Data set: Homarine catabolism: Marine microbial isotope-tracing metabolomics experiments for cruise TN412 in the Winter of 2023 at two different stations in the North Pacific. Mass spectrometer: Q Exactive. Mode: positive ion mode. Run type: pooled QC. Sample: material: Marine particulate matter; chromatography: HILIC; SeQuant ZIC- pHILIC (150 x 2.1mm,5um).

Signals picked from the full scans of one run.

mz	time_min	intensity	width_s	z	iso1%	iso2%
203.139	2.31	3.7e4	14	-	-	-
172.097	2.31	3.6e4	29	-	-	-
111.081	2.31	3.4e4	12	-	-	-
157.097	2.31	3.3e4	14	-	-	-
147.081	2.31	3.1e4	16	-	-	-
186.124	2.31	2.6e4	12	-	-	-
324.217	2.31	2.6e4	8	-	-	-
125.071	2.33	1.7e5	15	-	-	-
174.113	2.33	1.6e5	6	-	-	-
298.150	2.33	1.2e5	5	-	-	-
158.154	2.33	3.8e4	20	-	-	-
202.144	2.33	3.8e4	6	-	-	-
234.134	2.33	3.5e4	7	-	-	-
227.212	2.33	3.2e4	18	-	-	-
352.072	2.33	2.6e4	19	-	-	-
330.264	2.33	2.5e4	15	-	-	-
101.072	2.35	3.8e4	22	-	-	-
155.071	2.36	1.2e5	8	-	-	-
111.045	2.36	1.2e5	6	-	-	-
112.087	2.36	9.0e4	14	-	-	-
212.033	2.36	5.8e4	58	-	-	-
213.094	2.36	5.5e4	52	-	-	-
329.280	2.36	4.9e4	51	-	-	-
158.081	2.36	3.3e4	13	-	-	-
213.124	2.36	2.7e4	17	-	-	-
225.208	2.38	1.5e5	36	-	-	-
142.087	2.38	1.4e5	12	-	-	-
209.069	2.38	8.7e4	17	-	-	-
125.038	2.38	4.8e4	17	-	-	-
97.992	2.38	4.7e4	14	-	-	-
141.051	2.38	4.4e4	29	-	-	-
152.071	2.38	3.7e4	11	-	-	-
139.988	2.38	3.3e4	17	-	-	-
464.302	2.38	3.1e4	10	-	-	-
95.061	2.39	1.9e5	162	-	-	-
164.067	2.39	1.0e5	29	-	-	-
402.213	2.39	5.6e4	13	-	-	-
350.918	2.39	3.1e4	8	-	-	-
124.041	2.42	4.7e4	14	-	-	-
242.223	2.42	3.9e4	29	-	-	-
236.073	2.42	3.8e4	53	-	-	-
250.892	2.44	5.0e4	55	-	-	-
99.092	2.44	2.8e4	18	-	-	-
112.062	2.45	2.7e4	10	-	-	-
139.050	2.45	2.6e4	7	-	-	-
168.946	2.47	2.8e4	12	-	-	-
112.087	2.48	8.4e4	71	-	-	-
249.134	2.50	1.5e5	17	-	-	-
90.092	2.50	1.3e5	45	-	-	-
62.061	2.50	7.7e4	45	-	-	-
152.048	2.53	3.8e4	48	-	-	-
141.114	2.53	3.1e4	37	-	-	-
104.037	2.53	2.8e4	26	-	-	-
266.007	2.53	2.4e4	21	-	-	-
268.147	2.54	3.2e4	24	-	-	-
118.123	2.54	2.9e4	37	-	-	-
244.191	2.54	2.8e4	13	-	-	-
228.233	2.56	4.2e4	75	-	-	-
91.042	2.56	3.3e4	50	-	-	-
112.421	2.58	3.8e4	11	-	-	-
108.081	2.58	3.5e4	109	-	-	-
290.885	2.58	3.2e4	9	-	-	-
82.053	2.58	3.0e4	24	-	-	-
233.112	2.58	2.7e4	6	-	-	-
260.113	2.59	1.2e5	39	-	-	-
89.072	2.59	1.2e5	16	-	-	-
99.045	2.59	6.9e4	22	-	-	-
112.051	2.59	4.3e4	7	-	-	-
154.086	2.59	3.3e4	9	-	-	-
256.059	2.59	3.0e4	21	-	-	-
80.050	2.61	1.2e5	69	-	-	-
112.062	2.61	1.1e5	6	-	-	-
312.202	2.61	7.7e4	20	-	-	-
112.175	2.61	4.0e4	12	-	-	-
159.113	2.61	4.0e4	30	-	-	-
72.045	2.61	3.6e4	13	-	-	-
111.067	2.61	3.5e4	31	-	-	-
110.072	2.61	2.9e4	18	-	-	-
97.051	2.61	2.6e4	4	-	-	-
79.022	2.62	9.2e4	12	-	-	-
114.128	2.62	4.4e4	25	-	-	-
223.097	2.62	3.3e4	37	-	-	-
200.894	2.64	3.2e4	18	-	-	-
113.071	2.64	2.8e4	12	-	-	-
181.123	2.64	2.6e4	14	-	-	-
127.087	2.65	3.2e4	16	-	-	-
112.025	2.65	2.6e4	26	-	-	-
146.926	2.67	2.7e4	6	-	-	-
175.097	2.71	4.4e4	48	-	-	-
210.134	2.71	2.5e4	13	-	-	-
218.212	2.73	2.4e4	14	-	-	-
318.028	2.74	3.3e4	25	-	-	-
87.056	2.76	3.5e4	38	-	-	-
112.051	2.77	2.8e4	6	-	-	-
216.095	2.77	2.7e4	59	-	-	-
112.421	2.79	5.0e4	17	-	-	-
124.097	2.79	4.1e4	16	-	-	-
272.033	2.79	2.4e4	14	-	-	-
210.059	2.81	5.3e4	19	-	-	-
279.160	2.81	4.0e4	66	-	-	-
217.089	2.81	3.3e4	41	-	-	-
159.031	2.81	3.1e4	17	-	-	-
352.072	2.81	2.7e4	5	-	-	-
200.894	2.81	2.5e4	7	-	-	-
142.123	2.82	3.2e4	4	-	-	-
168.069	2.82	3.1e4	9	-	-	-
256.059	2.82	3.1e4	16	-	-	-
340.349	2.82	2.4e4	12	-	-	-
73.077	2.84	3.5e4	43	-	-	-
112.002	2.84	3.1e4	10	-	-	-
234.918	2.84	3.0e4	49	-	-	-
304.248	2.84	2.4e4	13	-	-	-
169.123	2.84	2.4e4	5	-	-	-
166.975	2.85	3.5e4	38	-	-	-
97.040	2.88	1.2e5	16	-	-	-
122.097	2.88	3.3e4	15	-	-	-
89.080	2.88	2.5e4	11	-	-	-
82.066	2.90	4.3e4	39	-	-	-
85.077	2.90	3.0e4	35	-	-	-
93.045	2.90	2.9e4	10	-	-	-
141.114	2.91	2.7e4	19	-	-	-
103.956	2.93	4.1e4	19	-	-	-
203.139	2.93	2.7e4	11	-	-	-
233.915	2.94	7.8e4	14	-	-	-
110.072	2.94	3.4e4	6	-	-	-
235.913	2.96	7.4e4	14	-	-	-
357.968	2.96	6.7e4	17	-	-	-
359.966	2.96	4.5e4	18	-	-	-
400.992	2.96	4.2e4	38	-	-	-
384.979	2.96	3.7e4	14	-	-	-
465.041	2.96	3.6e4	11	-	-	-
215.061	2.96	3.2e4	13	-	-	-
155.107	2.96	3.0e4	13	-	-	-
200.894	2.96	2.5e4	10	-	-	-
398.994	2.97	7.8e4	21	-	-	-
69.046	2.99	1.1e5	9	-	-	-
145.986	2.99	5.8e4	28	-	-	-
112.421	2.99	5.3e4	18	-	-	-
117.066	2.99	3.8e4	53	-	-	-
139.018	2.99	3.1e4	20	-	-	-
99.092	2.99	2.6e4	7	-	-	-
151.012	3.00	3.6e4	20	-	-	-
230.140	3.00	3.1e4	9	-	-	-
96.081	3.02	1.0e5	51	-	-	-
121.967	3.02	3.6e4	12	-	-	-
313.143	3.02	3.5e4	46	-	-	-
215.088	3.04	3.0e4	54	-	-	-
339.921	3.04	2.9e4	20	-	-	-
127.087	3.04	2.8e4	8	-	-	-
315.301	3.04	2.7e4	11	-	-	-
68.050	3.04	2.5e4	7	-	-	-
244.191	3.04	2.4e4	21	-	-	-
149.014	3.05	6.0e4	19	-	-	-
340.349	3.05	2.9e4	9	-	-	-
162.113	3.05	2.9e4	43	-	-	-
125.090	3.07	2.8e4	6	-	-	-
147.984	3.07	2.8e4	8	-	-	-
77.039	3.10	3.0e4	46	-	-	-
231.252	3.11	5.9e4	46	-	-	-
411.989	3.11	2.8e4	17	-	-	-
112.175	3.13	4.5e4	16	-	-	-
233.112	3.13	3.1e4	28	-	-	-
187.144	3.13	2.6e4	32	-	-	-
112.050	3.15	4.5e4	18	-	-	-
95.019	3.15	2.6e4	27	-	-	-
166.975	3.16	3.4e4	22	-	-	-
465.042	3.16	2.9e4	5	-	-	-
227.176	3.16	2.5e4	19	-	-	-
420.146	3.18	3.0e4	15	-	-	-
352.072	3.18	2.7e4	16	-	-	-
166.061	3.19	5.1e4	22	-	-	-
226.165	3.19	3.3e4	21	-	-	-
172.097	3.19	2.5e4	35	-	-	-
66.035	3.21	3.7e4	47	-	-	-
141.114	3.21	3.4e4	13	-	-	-
227.200	3.21	3.1e4	6	-	-	-
181.107	3.22	8.6e4	28	-	-	-
155.118	3.22	6.7e4	38	-	-	-
195.088	3.22	2.8e4	28	-	-	-
97.065	3.22	2.5e4	10	-	-	-
112.076	3.24	8.8e4	20	-	-	-
141.051	3.24	2.7e4	8	-	-	-
131.090	3.25	1.4e5	18	-	-	-
432.238	3.25	3.1e4	17	-	-	-
90.092	3.27	1.2e5	78	-	-	-
118.123	3.27	3.3e4	16	-	-	-
97.077	3.27	3.1e4	22	-	-	-
110.072	3.27	2.9e4	7	-	-	-
116.017	3.27	2.8e4	7	-	-	-
125.038	3.28	3.6e4	13	-	-	-
233.112	3.28	3.1e4	9	-	-	-
101.072	3.28	2.9e4	49	-	-	-
411.990	3.28	2.6e4	7	-	-	-
111.045	3.30	3.0e4	20	-	-	-
109.076	3.33	3.4e4	7	-	-	-
125.091	3.33	3.4e4	7	-	-	-
173.081	3.35	2.1e5	15	-	-	-
252.144	3.35	1.4e5	16	-	-	-
100.113	3.35	6.9e4	11	-	-	-
233.186	3.35	5.9e4	32	-	-	-
